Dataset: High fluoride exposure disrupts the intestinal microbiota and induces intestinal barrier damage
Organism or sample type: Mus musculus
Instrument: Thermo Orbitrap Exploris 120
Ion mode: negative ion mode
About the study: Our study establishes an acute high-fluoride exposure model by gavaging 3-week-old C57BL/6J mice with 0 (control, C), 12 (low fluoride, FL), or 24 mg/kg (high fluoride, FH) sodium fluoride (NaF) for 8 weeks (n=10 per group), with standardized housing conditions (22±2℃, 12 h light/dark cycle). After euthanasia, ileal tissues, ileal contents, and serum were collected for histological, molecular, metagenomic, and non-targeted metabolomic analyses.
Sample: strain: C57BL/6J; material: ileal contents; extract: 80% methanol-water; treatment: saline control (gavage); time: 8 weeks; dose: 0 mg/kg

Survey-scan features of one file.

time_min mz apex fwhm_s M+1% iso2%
3.65 347.1339 3.3e6 2 16 -
3.65 679.2992 2.8e6 2 75 -
3.65 285.1702 1.2e6 2 17 -
3.65 535.1087 8.5e5 3 28 -
3.65 633.2934 7.8e5 2 88 -
3.65 516.2631 7.5e5 4 47 14
3.65 72.9225 7.2e5 2 - -
3.65 651.2817 6.4e5 2 66 -
3.65 325.0747 4.9e5 4 - -
3.65 674.2852 7.2e5 2 69 -
3.65 467.1665 4.4e5 2 27 -
3.66 380.1740 9.6e5 3 21 -
3.66 295.1296 5.1e5 2 - -
3.66 317.1237 2.2e6 2 15 -
3.66 365.0805 1.4e6 3 20 -
3.66 392.1824 6.8e5 2 - -
3.66 395.2066 4.5e5 3 29 -
3.67 364.1788 3.0e6 3 19 4
3.67 671.3017 2.6e6 2 64 -
3.67 648.2991 2.1e6 2 66 -
3.67 131.0711 6.9e5 2 - -
3.67 237.0799 6.6e5 9 - -
3.67 247.1183 4.8e5 2 - -
3.67 307.1216 2.8e6 4 14 4
3.67 337.0382 5.1e5 4 - -
3.67 427.2331 5.1e5 3 - -
3.68 508.2215 1.3e6 3 27 -
3.68 244.0043 5.5e5 10 - -
3.68 495.1184 1.9e6 7 28 -
3.68 261.1339 1.7e6 3 16 -
3.68 121.0293 1.1e6 3 - -
3.68 641.2910 1.0e6 3 71 -
3.68 280.0821 4.7e5 2 - -
3.69 392.1376 2.0e6 3 21 -
3.69 172.0976 1.2e6 2 - -
3.69 253.1077 1.1e6 4 16 -
3.69 307.0852 8.9e5 3 - -
3.70 405.1706 7.5e5 3 23 -
3.70 304.1032 1.0e6 2 - -
3.71 227.1285 1.1e6 2 14 -
